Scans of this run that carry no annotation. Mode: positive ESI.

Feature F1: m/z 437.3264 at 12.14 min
104.993 / 65
149.022 / 59
158.959 / 70
184.884 / 99
221.971 / 53
236.983 / 55
239.152 / 79
252.866 / 64
264.711 / 55
283.037 / 55
286.313 / 85
304.978 / 58
320.865 / 55
360.263 / 62
371.148 / 100
385.203 / 62
396.425 / 65
431.914 / 67
434.208 / 59
434.291 / 71
434.448 / 55
435.144 / 62
435.226 / 94
435.282 / 53
435.386 / 74
437.332 / 53

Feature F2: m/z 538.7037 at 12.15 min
129.985 / 19
158.966 / 17
197.975 / 11
224.889 / 13
226.949 / 14
265.960 / 37
266.979 / 11
276.778 / 12
282.313 / 27
283.319 / 18
284.294 / 33
284.327 / 13
285.292 / 11
286.313 / 27
338.391 / 11
395.245 / 12
455.815 / 12
458.934 / 20
470.265 / 12
471.798 / 14
476.948 / 11
494.535 / 18
507.309 / 12
520.578 / 23
521.581 / 13
535.323 / 19
535.598 / 14
536.583 / 100

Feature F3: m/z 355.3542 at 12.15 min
187.054 / 100
188.063 / 42
205.070 / 32
205.815 / 27
237.139 / 29
286.997 / 30
353.187 / 42
353.222 / 23
353.265 / 24
353.360 / 26

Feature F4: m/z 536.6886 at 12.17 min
129.989 / 23
132.993 / 15
172.168 / 15
210.998 / 15
226.952 / 71
228.242 / 17
241.113 / 16
260.858 / 15
265.964 / 62
282.314 / 23
283.317 / 30
284.294 / 31
286.314 / 29
289.191 / 18
292.214 / 17
356.999 / 16
401.943 / 20
401.968 / 32
450.510 / 19
458.955 / 25
494.532 / 21
495.532 / 16
516.548 / 17
520.602 / 28
533.484 / 19
533.580 / 73
534.483 / 21
534.580 / 100

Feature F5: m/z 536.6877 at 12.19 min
90.977 / 22
129.988 / 20
197.971 / 17
226.952 / 20
255.282 / 20
265.964 / 64
282.050 / 22
282.316 / 60
284.298 / 48
285.312 / 23
286.310 / 34
297.346 / 21
302.795 / 19
308.326 / 17
320.854 / 26
332.872 / 17
336.928 / 17
393.222 / 17
465.771 / 18
469.308 / 17
493.558 / 22
494.534 / 39
498.397 / 18
508.204 / 17
533.578 / 57
534.315 / 23
534.359 / 18
534.586 / 100

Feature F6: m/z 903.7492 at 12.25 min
130.990 / 9
158.961 / 16
158.987 / 9
226.951 / 100
227.953 / 17
266.961 / 10
270.985 / 9
294.938 / 25
302.988 / 10
362.924 / 61
401.935 / 18
430.914 / 21
443.319 / 9
498.900 / 25
513.207 / 11
520.227 / 10
562.251 / 10
566.891 / 24
592.276 / 13
634.877 / 29
702.870 / 13
705.619 / 9
742.885 / 9
770.845 / 17
771.852 / 9
838.834 / 13
839.819 / 9
840.830 / 9

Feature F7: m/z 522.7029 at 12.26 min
130.160 / 38
184.895 / 37
218.920 / 74
226.950 / 69
252.872 / 35
253.063 / 44
257.261 / 38
270.313 / 58
271.314 / 100
282.315 / 42
290.149 / 42
299.324 / 36
312.316 / 38
317.897 / 37
317.932 / 42
322.972 / 38
370.906 / 35
374.659 / 38
385.892 / 37
388.850 / 36
455.310 / 56
475.268 / 36
485.319 / 51
499.239 / 40
519.537 / 42
519.837 / 36
520.584 / 57
521.200 / 36

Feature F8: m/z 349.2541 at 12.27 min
145.965 / 67
160.128 / 67
196.121 / 59
216.929 / 100
218.179 / 53
265.098 / 62
326.778 / 51
347.107 / 71
347.169 / 76

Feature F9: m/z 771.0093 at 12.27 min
109.086 / 10
158.963 / 30
161.013 / 10
223.020 / 10
226.949 / 100
227.954 / 10
228.962 / 12
296.936 / 11
362.921 / 31
401.941 / 10
430.912 / 36
431.917 / 11
443.333 / 10
469.917 / 14
498.902 / 64
499.913 / 10
528.830 / 10
534.505 / 10
566.883 / 40
568.899 / 10
634.870 / 34
636.860 / 14
639.152 / 10
702.850 / 15
712.240 / 11
753.492 / 10
767.441 / 12
769.444 / 15

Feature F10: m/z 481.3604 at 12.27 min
107.965 / 43
214.218 / 38
217.098 / 44
226.247 / 36
232.114 / 48
243.932 / 35
254.286 / 34
259.276 / 37
284.328 / 35
289.096 / 33
297.128 / 33
303.906 / 39
344.995 / 36
398.164 / 34
408.188 / 33
438.462 / 100
441.292 / 93
442.297 / 71
444.295 / 39
462.489 / 46
465.386 / 34
478.276 / 36
478.317 / 43
478.526 / 39
479.262 / 56
479.332 / 34
479.407 / 42
479.847 / 43

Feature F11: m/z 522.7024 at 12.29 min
152.881 / 43
166.085 / 35
180.924 / 32
184.886 / 45
186.850 / 37
226.951 / 74
240.271 / 33
252.877 / 39
268.297 / 39
269.313 / 44
270.316 / 77
271.327 / 42
289.087 / 34
298.321 / 36
320.868 / 55
320.971 / 40
330.845 / 58
349.855 / 40
353.146 / 31
387.945 / 33
388.848 / 36
395.237 / 43
457.316 / 31
485.295 / 49
503.305 / 31
518.476 / 31
519.337 / 66
520.580 / 100

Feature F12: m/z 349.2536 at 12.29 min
122.104 / 80
218.187 / 100
333.292 / 94
347.173 / 90
347.214 / 96
347.258 / 88

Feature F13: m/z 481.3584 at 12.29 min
158.963 / 38
170.978 / 30
189.026 / 59
211.002 / 34
226.948 / 37
228.258 / 35
240.762 / 34
256.265 / 29
275.119 / 35
291.236 / 38
306.320 / 33
438.475 / 53
441.299 / 100
442.300 / 68
447.729 / 30
448.268 / 34
467.805 / 31
474.291 / 30
479.297 / 32
479.749 / 30
479.782 / 43

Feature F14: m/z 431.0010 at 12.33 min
90.978 / 3
129.987 / 5
158.963 / 13
177.109 / 6
197.970 / 4
199.991 / 5
216.138 / 4
226.950 / 100
227.952 / 6
228.952 / 5
231.099 / 4
245.077 / 5
252.879 / 3
268.979 / 4
311.293 / 3
312.296 / 4
331.263 / 4
361.111 / 4
364.180 / 5
371.112 / 3
371.223 / 4
415.232 / 3
428.234 / 4
428.308 / 3
429.206 / 3
429.270 / 8
429.313 / 22
429.371 / 3

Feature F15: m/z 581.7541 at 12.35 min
158.958 / 9
165.009 / 9
189.118 / 9
243.932 / 10
254.279 / 9
256.298 / 9
268.970 / 9
282.311 / 12
284.285 / 11
296.328 / 9
308.886 / 10
309.985 / 10
337.931 / 11
350.340 / 10
362.924 / 10
374.262 / 9
378.903 / 9
379.918 / 9
447.916 / 10
510.545 / 9
513.288 / 10
520.566 / 10
536.571 / 100
537.570 / 58
538.569 / 11
539.564 / 11
578.386 / 9
579.352 / 50

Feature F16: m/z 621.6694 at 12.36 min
186.223 / 25
189.082 / 20
200.947 / 20
226.950 / 46
251.141 / 27
256.259 / 22
265.960 / 21
281.149 / 25
297.271 / 20
311.285 / 21
340.353 / 21
343.207 / 24
355.273 / 20
362.933 / 22
403.256 / 21
417.875 / 20
417.915 / 20
485.835 / 20
520.582 / 45
533.431 / 20
546.730 / 20
581.465 / 21
618.409 / 45
618.443 / 34
618.616 / 26
618.889 / 22
619.419 / 67
619.523 / 100

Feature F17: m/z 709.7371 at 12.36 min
121.060 / 43
158.967 / 100
226.953 / 58
230.987 / 50
265.959 / 49
268.297 / 59
271.124 / 53
316.960 / 47
351.958 / 56
415.191 / 42
436.853 / 45
442.870 / 52
495.259 / 67
569.300 / 45
574.501 / 47
577.555 / 57
609.514 / 44
618.413 / 58
625.729 / 64
638.329 / 52
639.419 / 43
663.460 / 42
690.715 / 44
706.413 / 70
706.477 / 47
707.259 / 52
707.494 / 46
707.571 / 100

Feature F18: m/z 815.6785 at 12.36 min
155.037 / 29
158.960 / 66
226.948 / 100
234.984 / 31
258.881 / 27
270.975 / 48
317.853 / 29
362.928 / 57
370.985 / 25
379.913 / 27
385.238 / 27
406.961 / 27
421.082 / 29
430.914 / 43
461.025 / 25
463.245 / 27
471.249 / 25
480.316 / 33
494.559 / 29
523.323 / 26
542.980 / 28
549.577 / 34
555.202 / 32
581.768 / 27
675.591 / 27
754.122 / 36
812.508 / 70
813.460 / 40

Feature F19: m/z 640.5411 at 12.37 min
108.082 / 44
154.122 / 38
158.966 / 100
165.019 / 41
189.082 / 33
197.978 / 33
226.952 / 93
255.228 / 34
259.118 / 35
265.970 / 33
268.297 / 36
287.146 / 40
291.199 / 47
300.960 / 32
405.305 / 34
415.211 / 33
442.339 / 33
508.935 / 59
537.912 / 42
561.258 / 39
569.307 / 62
570.315 / 46
571.315 / 46
572.309 / 34
591.300 / 33
627.327 / 41
638.214 / 36
638.455 / 36

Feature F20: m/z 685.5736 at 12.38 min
135.102 / 8
136.103 / 8
150.129 / 16
226.951 / 31
243.109 / 8
243.940 / 13
249.139 / 8
271.065 / 12
280.076 / 8
292.192 / 10
311.293 / 9
360.026 / 8
377.096 / 8
394.969 / 9
413.000 / 7
451.458 / 10
479.919 / 12
480.996 / 17
548.952 / 8
553.526 / 8
567.924 / 8
599.364 / 8
615.325 / 9
674.832 / 8
682.607 / 8
683.430 / 100
683.509 / 13
683.624 / 12

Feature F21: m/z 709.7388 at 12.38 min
165.006 / 21
193.001 / 19
226.952 / 100
243.944 / 25
271.121 / 20
362.918 / 21
388.839 / 18
436.933 / 20
439.206 / 52
440.222 / 20
483.163 / 18
495.259 / 85
496.267 / 63
505.163 / 21
508.927 / 30
544.281 / 20
551.314 / 69
552.328 / 30
562.437 / 19
607.379 / 27
609.377 / 22
639.404 / 23
641.411 / 18
663.445 / 89
664.468 / 26
694.816 / 21
706.207 / 29
707.473 / 25

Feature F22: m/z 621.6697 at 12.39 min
135.001 / 36
158.965 / 81
165.016 / 30
189.085 / 31
211.992 / 30
226.949 / 100
226.983 / 32
255.289 / 32
259.916 / 32
266.115 / 39
282.318 / 31
284.817 / 34
352.896 / 31
390.407 / 33
452.012 / 48
487.160 / 42
537.262 / 30
542.324 / 36
560.019 / 31
581.461 / 33
600.490 / 36
619.353 / 31
619.402 / 76
619.445 / 92
619.482 / 31
619.518 / 56
619.602 / 32
621.678 / 37

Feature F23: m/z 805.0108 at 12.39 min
199.035 / 9
199.125 / 12
226.950 / 100
227.951 / 10
243.938 / 9
265.963 / 19
272.982 / 9
296.082 / 9
349.216 / 12
362.922 / 31
401.933 / 15
430.914 / 26
453.884 / 9
461.034 / 10
485.318 / 9
488.901 / 10
498.891 / 13
566.895 / 14
580.421 / 16
605.890 / 15
634.871 / 14
668.422 / 9
668.901 / 9
674.521 / 10
737.490 / 10
801.536 / 11
801.574 / 10
803.474 / 16

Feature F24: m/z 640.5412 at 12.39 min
108.078 / 57
129.987 / 55
158.962 / 75
197.978 / 67
213.019 / 61
226.952 / 100
265.961 / 48
266.248 / 49
283.260 / 92
287.153 / 67
287.183 / 57
303.160 / 51
333.948 / 55
339.018 / 48
362.927 / 75
368.884 / 56
369.228 / 58
379.898 / 48
504.975 / 57
513.764 / 54
525.260 / 46
540.366 / 55
568.811 / 50
569.316 / 46
570.326 / 65
574.315 / 60
574.501 / 79
576.535 / 75

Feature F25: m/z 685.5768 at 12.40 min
122.099 / 8
150.125 / 13
158.960 / 7
189.080 / 7
192.093 / 9
226.950 / 15
265.965 / 14
312.292 / 8
317.085 / 8
333.938 / 7
357.100 / 8
363.930 / 13
399.319 / 8
430.916 / 15
447.895 / 8
466.813 / 7
469.932 / 9
470.920 / 7
505.456 / 8
537.924 / 9
551.255 / 7
607.201 / 8
620.450 / 9
682.199 / 8
683.068 / 7
683.435 / 100
684.016 / 8
685.579 / 14

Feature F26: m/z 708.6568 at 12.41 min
226.950 / 19
242.936 / 9
327.073 / 14
363.173 / 12
439.201 / 25
494.688 / 9
495.263 / 94
496.270 / 42
537.906 / 13
551.327 / 40
552.333 / 23
553.341 / 14
570.305 / 10
574.570 / 9
583.072 / 10
606.720 / 9
607.389 / 18
608.392 / 11
620.417 / 9
637.438 / 10
640.402 / 9
641.428 / 9
663.456 / 100
664.464 / 39
665.458 / 26
683.525 / 11
706.744 / 9
706.806 / 9

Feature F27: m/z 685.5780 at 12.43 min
226.953 / 9
228.951 / 7
265.962 / 15
278.939 / 7
294.945 / 7
342.364 / 7
347.178 / 7
402.942 / 7
478.923 / 7
496.281 / 8
547.286 / 7
566.940 / 6
568.258 / 7
601.194 / 6
640.797 / 8
650.301 / 7
665.463 / 13
669.692 / 8
683.433 / 100

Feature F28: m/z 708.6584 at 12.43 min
153.062 / 3
205.253 / 4
226.949 / 3
370.886 / 3
376.186 / 3
383.139 / 9
384.143 / 3
384.256 / 3
439.203 / 29
440.211 / 10
495.267 / 100
496.268 / 42
497.271 / 11
551.330 / 61
551.465 / 4
552.330 / 21
553.332 / 7
607.394 / 17
608.397 / 11
609.402 / 4
627.559 / 3
663.452 / 75
664.456 / 37
665.465 / 7
665.562 / 3
704.953 / 3
706.129 / 5
706.488 / 4

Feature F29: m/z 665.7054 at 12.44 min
150.120 / 18
158.961 / 20
226.949 / 100
246.062 / 18
251.058 / 17
283.264 / 27
311.286 / 26
362.926 / 38
381.243 / 20
383.142 / 29
392.941 / 18
430.917 / 56
439.201 / 68
440.205 / 36
495.264 / 75
496.275 / 56
497.274 / 24
500.974 / 18
551.328 / 35
552.342 / 21
566.878 / 18
599.390 / 18
607.402 / 22
608.383 / 41
629.375 / 35
663.448 / 91
663.556 / 24
663.595 / 17

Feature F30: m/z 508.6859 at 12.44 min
129.988 / 54
155.139 / 44
171.062 / 36
185.077 / 38
204.849 / 39
216.923 / 39
226.986 / 37
256.260 / 38
256.301 / 39
259.122 / 64
275.150 / 52
275.853 / 48
304.885 / 39
317.797 / 47
362.940 / 38
370.250 / 46
421.226 / 49
433.231 / 50
437.231 / 83
440.990 / 44
441.294 / 100
442.294 / 75
443.349 / 42
467.406 / 55
469.322 / 49
470.335 / 39
487.808 / 40
505.549 / 44

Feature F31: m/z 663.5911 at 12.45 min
158.959 / 18
226.951 / 37
294.946 / 11
307.104 / 15
311.298 / 11
312.320 / 12
313.291 / 11
327.084 / 18
362.921 / 13
383.143 / 23
384.147 / 14
393.244 / 10
430.911 / 30
439.203 / 37
440.209 / 26
441.262 / 13
456.837 / 13
461.393 / 12
495.266 / 100
496.268 / 27
503.811 / 10
537.596 / 10
551.319 / 46
607.387 / 32
608.395 / 37
609.404 / 13
661.400 / 10
661.469 / 10

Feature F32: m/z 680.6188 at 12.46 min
158.964 / 9
226.952 / 9
256.965 / 7
270.981 / 7
307.107 / 7
359.669 / 7
383.154 / 8
384.159 / 7
439.206 / 42
440.203 / 11
495.265 / 72
496.271 / 40
497.284 / 7
551.326 / 43
552.336 / 25
552.445 / 8
553.338 / 10
607.393 / 19
608.393 / 18
613.355 / 11
614.332 / 9
663.456 / 100
664.460 / 52
665.044 / 8
665.455 / 31
677.433 / 9
677.913 / 7
678.490 / 7

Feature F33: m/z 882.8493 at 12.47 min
124.840 / 5
158.965 / 8
217.104 / 100
218.108 / 13
226.951 / 28
243.960 / 5
266.964 / 4
270.980 / 5
294.954 / 5
321.976 / 4
362.920 / 6
364.941 / 5
384.927 / 4
430.906 / 5
447.898 / 4
469.922 / 6
495.600 / 5
552.905 / 6
560.680 / 4
566.891 / 9
674.876 / 4
696.850 / 5
744.843 / 4
750.131 / 4
802.002 / 4
811.477 / 7
812.469 / 5
815.526 / 7

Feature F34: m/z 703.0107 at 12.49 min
158.963 / 81
160.968 / 7
226.952 / 97
228.948 / 7
294.948 / 12
299.083 / 7
311.295 / 7
362.926 / 28
377.190 / 7
383.140 / 8
430.913 / 98
431.919 / 10
439.204 / 20
495.267 / 100
498.900 / 23
551.068 / 7
551.329 / 56
566.886 / 18
607.397 / 15
634.878 / 10
646.977 / 8
657.394 / 7
663.453 / 64
678.213 / 7
685.438 / 13
700.388 / 7
700.994 / 7
701.403 / 24

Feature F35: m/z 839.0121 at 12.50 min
158.966 / 32
173.078 / 96
174.078 / 14
176.122 / 9
176.144 / 8
178.161 / 9
226.952 / 100
227.958 / 16
265.960 / 19
273.110 / 10
294.940 / 12
362.930 / 29
430.913 / 40
497.000 / 9
507.807 / 10
540.894 / 7
555.284 / 8
566.888 / 42
634.874 / 29
635.960 / 7
685.443 / 8
702.866 / 35
703.881 / 12
741.863 / 8
770.858 / 12
771.476 / 11
781.392 / 8
836.765 / 7

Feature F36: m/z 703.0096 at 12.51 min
90.977 / 5
129.990 / 5
158.963 / 40
226.949 / 100
248.161 / 5
294.939 / 23
322.282 / 5
340.695 / 7
362.923 / 29
362.962 / 6
363.931 / 6
364.978 / 5
430.913 / 67
431.913 / 8
432.908 / 5
433.318 / 5
439.202 / 15
495.266 / 65
498.896 / 12
551.326 / 25
566.896 / 7
567.892 / 5
607.397 / 10
646.445 / 6
662.428 / 6
663.454 / 37
700.583 / 5
701.403 / 18

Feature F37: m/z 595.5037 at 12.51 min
158.961 / 60
189.047 / 67
200.952 / 61
226.948 / 54
262.093 / 60
282.313 / 80
286.321 / 60
289.153 / 52
294.938 / 79
362.926 / 96
379.190 / 62
386.087 / 56
430.919 / 55
440.484 / 52
458.937 / 54
469.968 / 67
471.691 / 54
484.986 / 55
491.201 / 57
492.547 / 100
509.273 / 65
525.284 / 79
526.285 / 78
536.950 / 67
580.431 / 71
592.652 / 61
592.739 / 60
593.249 / 60

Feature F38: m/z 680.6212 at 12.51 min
150.124 / 9
158.962 / 17
226.954 / 32
252.882 / 10
311.286 / 10
359.045 / 12
362.928 / 11
430.914 / 12
439.208 / 11
495.267 / 70
496.269 / 26
497.266 / 14
503.756 / 9
551.322 / 40
552.336 / 16
553.337 / 13
569.757 / 10
583.917 / 11
596.733 / 10
607.391 / 18
613.337 / 9
614.347 / 9
663.451 / 100
664.454 / 45
665.461 / 12
677.435 / 9
677.829 / 11
678.479 / 17

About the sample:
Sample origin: Cyanobacteria
Mass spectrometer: maXis
Preparation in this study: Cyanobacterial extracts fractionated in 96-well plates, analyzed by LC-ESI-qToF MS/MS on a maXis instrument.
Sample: method: LC-ESI-qToF MS/MS, maXis
Study: Cyanobacteria
